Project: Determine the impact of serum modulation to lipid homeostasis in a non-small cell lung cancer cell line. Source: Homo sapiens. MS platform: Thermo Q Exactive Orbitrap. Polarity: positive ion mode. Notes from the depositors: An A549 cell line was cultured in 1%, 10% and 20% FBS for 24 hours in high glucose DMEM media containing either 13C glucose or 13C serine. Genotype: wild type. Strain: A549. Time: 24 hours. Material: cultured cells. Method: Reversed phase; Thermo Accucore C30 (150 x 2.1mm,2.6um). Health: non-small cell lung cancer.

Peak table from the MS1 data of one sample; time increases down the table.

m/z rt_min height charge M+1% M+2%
765.640 18.89 6.1e5 - - -
756.554 18.89 4.1e5 1 63 -
560.470 18.89 2.4e5 - - -
848.614 18.89 2.0e5 - - -
875.674 18.89 1.3e5 - - -
877.682 18.89 1.3e5 - - -
708.511 18.89 1.2e5 - - -
755.608 18.90 6.7e5 - - -
754.605 18.90 6.5e5 - - -
758.619 18.90 5.8e5 - - -
748.527 18.90 4.1e5 1 43 -
537.395 18.91 1.1e6 1 31 -
808.619 18.91 3.2e5 - - -
666.505 18.91 1.7e5 - - -
704.210 18.91 1.5e5 - - -
658.540 18.91 1.2e5 - - -
661.550 18.92 5.8e5 1 43 18
671.584 18.92 4.0e5 1 48 65
669.576 18.92 3.0e5 1 61 -
553.368 18.92 2.5e5 - - -
741.651 18.92 1.7e5 - - -
668.574 18.92 1.7e5 - - -
585.523 18.92 1.3e5 - - -
750.591 18.93 7.6e5 - - -
793.662 18.93 4.5e5 1 37 36
811.655 18.93 3.3e5 - - -
767.647 18.93 2.3e5 - - -
817.671 18.93 2.0e5 - - -
667.570 18.93 1.8e5 - - -
675.597 18.93 1.5e5 - - -
417.729 18.93 1.4e5 - - -
336.310 18.93 1.4e5 - - -
338.144 18.93 1.4e5 - - -
685.436 18.93 1.3e5 - - -
722.703 18.93 1.3e5 - - -
248.058 18.93 1.2e5 - - -
687.566 18.93 8.3e5 1 43 19
798.540 18.93 7.0e5 1 50 -
831.679 18.93 3.8e5 - - -
540.534 18.93 2.4e5 - - -
739.645 18.93 2.1e5 - - -
684.555 18.93 1.7e5 - - -
860.614 18.93 1.7e5 - - -
833.685 18.93 1.5e5 - - -
388.393 18.93 1.2e5 - - -
740.558 18.94 8.1e5 - - -
735.629 18.94 4.7e5 1 29 -
822.598 18.94 4.5e5 1 52 -
801.551 18.94 4.2e5 1 71 38
825.605 18.94 4.1e5 1 42 37
737.637 18.94 2.5e5 - - -
692.521 18.94 2.0e5 - - -
743.657 18.94 1.8e5 - - -
820.522 18.94 1.7e5 - - -
356.068 18.94 1.3e5 - - -
854.684 18.94 1.3e5 - - -
741.197 18.94 1.3e5 - - -
855.689 18.95 1.8e5 - - -
635.539 18.95 1.5e5 - - -
342.107 18.95 1.2e5 - - -
845.655 18.96 8.0e5 1 52 32
749.607 18.96 7.1e5 - - -
813.657 18.96 4.1e5 1 59 86
851.675 18.96 3.2e5 1 78 -
725.163 18.96 2.0e5 1 71 -
552.273 18.96 1.2e5 - - -
829.672 18.97 1.0e6 1 37 -
752.618 18.97 9.1e5 - - -
756.632 18.97 8.5e5 - - -
792.587 18.97 7.8e5 - - -
757.635 18.97 6.9e5 1 61 52
807.639 18.97 6.8e5 1 51 -
750.611 18.97 6.5e5 1 77 -
503.107 18.97 2.7e5 - - -
850.672 18.97 2.1e5 - - -
832.682 18.97 1.6e5 - - -
820.584 18.97 1.5e5 - - -
406.138 18.97 1.4e5 - - -
811.632 18.97 1.3e5 - - -
341.100 18.97 1.2e5 - - -
755.628 18.98 9.1e5 - - -
782.545 18.98 2.3e5 - - -
706.538 18.98 2.0e5 - - -
997.310 18.98 1.9e5 - - -
692.691 18.98 1.6e5 - - -
996.309 18.98 1.4e5 - - -
784.615 18.99 1.6e5 - - -
767.576 19.00 1.0e6 - - -
754.536 19.00 2.5e5 - - -
824.636 19.00 2.3e5 - - -
372.100 19.00 1.6e5 - - -
758.569 19.01 1.1e6 1 54 -
794.571 19.01 7.6e5 - - -
793.590 19.01 2.7e5 - - -
792.549 19.02 2.3e5 - - -
835.671 19.02 1.7e5 - - -
629.550 19.02 1.5e5 - - -
299.200 19.02 1.3e5 - - -
360.323 19.02 1.3e5 - - -
285.100 19.02 1.2e5 - - -
920.352 19.03 3.8e5 - - -
676.528 19.03 2.5e5 1 49 -
591.534 19.03 2.1e5 - - -
797.653 19.03 1.9e5 - - -
846.637 19.03 1.9e5 - - -
630.331 19.03 1.4e5 - - -
773.580 19.04 8.8e5 - - -
772.577 19.04 7.2e5 - - -
652.660 19.04 3.0e5 - - -
612.163 19.04 1.2e5 - - -
882.276 19.05 6.8e5 1 31 -
905.352 19.05 2.9e5 - - -
898.249 19.05 2.4e5 - - -
739.576 19.05 1.6e5 - - -
686.560 19.05 1.6e5 - - -
743.595 19.05 1.6e5 - - -
709.566 19.06 1.0e6 - - -
717.593 19.06 9.7e5 - - -
823.631 19.06 6.9e5 - - -
727.535 19.06 5.6e5 - - -
816.588 19.06 3.4e5 1 63 -
364.261 19.06 1.9e5 - - -
921.354 19.06 1.7e5 - - -
1197.628 19.06 1.6e5 - - -
760.301 19.06 1.3e5 - - -
710.570 19.07 7.9e5 - - -
719.600 19.07 3.5e5 - - -
743.573 19.07 2.1e5 - - -
850.631 19.07 1.8e5 1 61 -
565.536 19.07 1.8e5 - - -
653.664 19.07 1.4e5 - - -
561.524 19.08 8.5e5 1 37 -
824.616 19.08 6.7e5 1 42 -
750.541 19.08 5.4e5 1 46 -
564.536 19.08 2.6e5 - - -
339.289 19.08 2.1e5 - - -
751.691 19.08 1.2e5 - - -
622.649 19.09 4.7e5 1 43 -
605.622 19.09 2.3e5 - - -
254.161 19.09 1.4e5 - - -
780.211 19.09 1.3e5 - - -
745.675 19.10 9.9e5 - - -
742.665 19.10 6.6e5 - - -
742.573 19.10 4.0e5 - - -
336.310 19.10 1.4e5 - - -
579.580 19.11 3.1e5 - - -
567.539 19.11 2.7e5 - - -
581.585 19.11 2.7e5 - - -
748.683 19.11 1.8e5 - - -
462.297 19.11 1.1e5 - - -
972.248 19.11 1.1e5 - - -
765.668 19.12 7.5e5 1 42 66
826.631 19.12 6.6e5 1 48 46
571.552 19.12 4.1e5 1 33 -
569.545 19.12 3.8e5 - - -
573.559 19.12 3.4e5 - - -
558.508 19.12 3.0e5 - - -
575.566 19.12 3.0e5 - - -
874.309 19.12 2.5e5 - - -
577.573 19.12 2.5e5 - - -
891.336 19.12 2.3e5 - - -
790.589 19.12 2.3e5 - - -
777.232 19.12 1.2e5 - - -
783.571 19.13 5.5e5 - - -
785.578 19.13 4.3e5 - - -
523.472 19.13 1.8e5 - - -
343.295 19.13 1.6e5 - - -
583.592 19.13 1.5e5 - - -
790.514 19.13 1.4e5 - - -
326.317 19.13 1.3e5 - - -
611.539 19.14 1.0e6 1 42 -
698.255 19.14 7.8e5 1 59 36
747.679 19.14 5.8e5 - - -
769.682 19.14 4.3e5 1 38 -
783.658 19.14 3.1e5 1 65 79
454.337 19.14 2.0e5 - - -
526.500 19.14 1.7e5 - - -
288.252 19.14 1.6e5 - - -
560.526 19.14 1.6e5 - - -
848.628 19.14 1.2e5 - - -
594.558 19.15 3.8e5 - - -
591.548 19.15 3.7e5 - - -
392.292 19.15 2.3e5 - - -
634.540 19.15 2.0e5 - - -
313.273 19.15 1.6e5 - - -
873.677 19.15 1.6e5 - - -
372.318 19.15 1.1e5 - - -
597.568 19.15 9.3e5 1 35 -
595.561 19.15 8.6e5 1 58 -
599.575 19.15 7.2e5 1 39 -
593.555 19.15 5.9e5 - - -
869.663 19.15 5.4e5 1 56 57
796.522 19.15 4.4e5 - - -
316.283 19.15 2.7e5 - - -
607.602 19.15 2.4e5 - - -
879.697 19.15 2.4e5 - - -
703.574 19.15 1.8e5 - - -
616.558 19.15 1.5e5 - - -
1114.350 19.15 1.5e5 - - -
553.501 19.15 1.3e5 - - -
584.524 19.16 5.9e5 1 45 21
342.299 19.16 4.0e5 - - -
771.688 19.16 3.4e5 - - -
592.551 19.16 3.1e5 - - -
603.588 19.16 2.6e5 1 58 -
602.523 19.16 2.3e5 - - -
875.684 19.16 1.7e5 1 88 -
881.704 19.16 1.5e5 - - -
601.521 19.16 1.4e5 - - -
833.660 19.16 1.3e5 - - -
771.623 19.17 5.1e5 - - -
601.582 19.17 4.3e5 - - -
592.490 19.17 3.9e5 1 40 -
625.590 19.17 2.5e5 - - -
670.561 19.17 2.4e5 - - -
605.595 19.17 2.4e5 - - -
799.532 19.17 2.3e5 - - -
877.690 19.17 2.0e5 1 66 -
637.550 19.17 1.9e5 - - -
598.511 19.17 1.7e5 - - -
388.393 19.17 1.2e5 - - -
742.598 19.17 1.2e5 - - -
726.610 19.18 8.7e5 - - -
778.642 19.18 4.5e5 - - -
623.584 19.18 3.1e5 - - -
477.477 19.18 3.0e5 - - -
552.497 19.18 2.7e5 - - -
853.681 19.18 2.4e5 1 58 -
849.670 19.18 2.1e5 - - -
619.569 19.18 2.0e5 1 57 -
708.574 19.18 1.8e5 - - -
898.690 19.18 1.7e5 - - -
787.672 19.18 1.7e5 - - -
549.487 19.18 1.6e5 - - -
852.677 19.18 1.6e5 - - -
784.559 19.18 1.6e5 - - -
743.600 19.18 1.5e5 - - -
348.201 19.18 1.4e5 - - -
844.224 19.18 1.3e5 - - -
461.446 19.18 1.3e5 - - -
663.566 19.19 4.9e5 1 37 -
610.540 19.19 4.2e5 - - -
314.268 19.19 3.7e5 - - -
578.513 19.19 3.2e5 - - -
621.577 19.19 3.1e5 1 44 -
797.524 19.19 2.1e5 - - -
782.656 19.19 1.9e5 - - -
589.479 19.19 1.8e5 - - -
604.530 19.19 1.5e5 - - -
719.610 19.19 1.4e5 - - -
673.600 19.19 1.3e5 - - -
618.506 19.20 3.8e5 1 38 -
704.559 19.20 2.9e5 - - -
660.556 19.20 2.1e5 - - -
715.594 19.20 1.8e5 - - -
860.613 19.20 1.4e5 - - -
707.571 19.21 4.0e5 - - -
818.224 19.21 2.3e5 1 68 -
689.582 19.21 2.3e5 - - -
336.310 19.21 1.4e5 - - -
556.172 19.21 1.3e5 - - -
417.729 19.21 1.2e5 - - -
1130.292 19.22 2.6e5 1 102 94
750.734 19.22 1.2e5 - - -
698.361 19.22 1.1e5 - - -
893.672 19.23 4.3e5 1 74 108
897.685 19.24 3.7e5 - - -
800.597 19.24 1.9e5 - - -
700.572 19.24 1.7e5 - - -
802.603 19.24 1.5e5 - - -
899.692 19.24 1.4e5 - - -
890.662 19.25 4.2e5 1 64 68
809.626 19.25 1.4e5 - - -
621.591 19.26 1.0e6 1 45 -
807.657 19.26 4.7e5 1 50 106
551.550 19.26 2.7e5 - - -
1133.293 19.26 2.0e5 - - -
783.612 19.26 1.7e5 - - -
600.518 19.27 2.9e5 - - -
598.603 19.27 2.6e5 - - -
773.580 19.28 1.1e6 1 45 32
792.550 19.28 5.0e5 - - -
846.636 19.28 1.9e5 - - -
852.647 19.28 1.7e5 - - -
580.593 19.28 1.4e5 - - -
629.550 19.29 2.9e5 1 43 -
862.630 19.29 2.6e5 - - -
758.587 19.30 8.7e5 - - -
566.551 19.30 2.3e5 - - -
810.667 19.30 2.1e5 - - -
548.540 19.30 1.9e5 - - -
776.558 19.30 1.4e5 - - -
759.591 19.31 7.8e5 - - -
848.650 19.31 1.8e5 - - -
808.637 19.31 1.7e5 - - -
850.249 19.31 1.4e5 - - -
367.268 19.31 1.1e5 - - -
827.653 19.32 5.2e5 - - -
793.702 19.32 5.0e5 - - -
842.630 19.32 2.1e5 - - -
741.562 19.32 1.8e5 - - -
835.680 19.32 1.8e5 - - -
484.347 19.32 1.1e5 - - -
815.615 19.33 1.1e6 1 58 -
734.606 19.33 6.5e5 - - -
827.573 19.33 2.3e5 - - -
730.530 19.33 1.8e5 - - -
621.576 19.33 1.6e5 - - -
609.592 19.33 1.6e5 - - -
342.107 19.33 1.2e5 - - -
823.660 19.34 1.0e6 1 84 -
831.687 19.34 8.9e5 1 42 -
839.620 19.34 6.4e5 1 42 -
818.626 19.34 4.1e5 - - -
743.570 19.34 1.9e5 - - -
878.583 19.34 1.6e5 - - -
847.640 19.34 1.6e5 - - -
852.587 19.34 1.4e5 - - -
640.568 19.34 1.3e5 - - -
826.670 19.35 9.2e5 - - -
812.694 19.35 8.7e5 - - -
819.717 19.35 4.4e5 - - -
820.629 19.35 4.0e5 - - -
828.657 19.35 2.0e5 - - -
809.585 19.35 1.2e5 - - -
526.501 19.35 1.2e5 - - -
829.581 19.36 4.0e5 - - -
801.110 19.36 1.9e5 - - -
684.577 19.36 1.5e5 - - -
821.724 19.36 1.5e5 - - -
881.593 19.36 1.2e5 - - -
616.463 19.36 9.6e5 1 29 -
558.421 19.36 7.8e5 1 33 -
674.504 19.36 7.5e5 - - -
821.632 19.36 7.3e5 - - -
571.303 19.36 6.6e5 - - -
498.363 19.36 4.1e5 - - -
639.565 19.36 3.9e5 - - -
841.626 19.36 3.8e5 - - -
556.405 19.36 3.7e5 - - -
762.412 19.36 3.5e5 - - -
723.564 19.36 2.4e5 - - -
712.338 19.36 2.3e5 - - -
829.660 19.36 2.1e5 - - -
758.569 19.36 2.1e5 - - -
552.273 19.36 1.9e5 - - -
828.577 19.36 1.6e5 - - -
600.467 19.36 1.6e5 - - -
512.415 19.36 1.5e5 - - -
848.513 19.36 1.3e5 - - -
556.441 19.36 1.2e5 - - -
720.554 19.37 1.0e6 1 41 13
817.711 19.37 6.9e5 1 38 -
500.379 19.37 6.3e5 - - -
830.684 19.37 6.2e5 - - -
614.447 19.37 3.0e5 - - -
726.609 19.37 2.2e5 - - -
828.636 19.37 2.2e5 - - -
1071.327 19.37 1.8e5 - - -
837.664 19.37 1.7e5 - - -
831.665 19.37 1.6e5 - - -
888.442 19.37 1.3e5 - - -
825.667 19.38 1.1e6 - - -
817.686 19.38 9.1e5 - - -
828.678 19.38 8.7e5 - - -
833.649 19.38 7.3e5 - - -
826.570 19.38 5.1e5 - - -
833.693 19.38 5.0e5 - - -
816.708 19.38 4.9e5 - - -
866.653 19.38 4.2e5 - - -
823.706 19.38 3.3e5 1 50 -
735.608 19.38 2.9e5 - - -
835.657 19.38 2.4e5 - - -
830.583 19.38 2.2e5 1 81 -
820.697 19.38 1.9e5 - - -
728.603 19.38 1.8e5 - - -
781.619 19.38 1.5e5 - - -
820.721 19.38 1.5e5 - - -
1070.326 19.38 1.4e5 - - -
631.565 19.38 1.3e5 - - -
858.665 19.38 1.1e5 - - -
537.165 19.39 1.7e5 - - -
698.358 19.39 1.6e5 - - -
826.716 19.39 1.5e5 - - -
827.720 19.39 1.4e5 - - -
1221.344 19.39 1.4e5 - - -
778.606 19.40 3.6e5 - - -
616.586 19.40 1.7e5 - - -
864.645 19.41 5.9e5 - - -
819.693 19.41 4.0e5 - - -
834.653 19.41 3.9e5 - - -
784.622 19.41 3.8e5 - - -
821.700 19.41 3.7e5 1 47 -
691.587 19.41 2.0e5 - - -
807.600 19.41 1.8e5 - - -
367.269 19.41 1.4e5 - - -
682.487 19.41 1.3e5 - - -
613.576 19.41 1.3e5 - - -
617.589 19.41 1.3e5 - - -
612.573 19.41 1.1e5 - - -
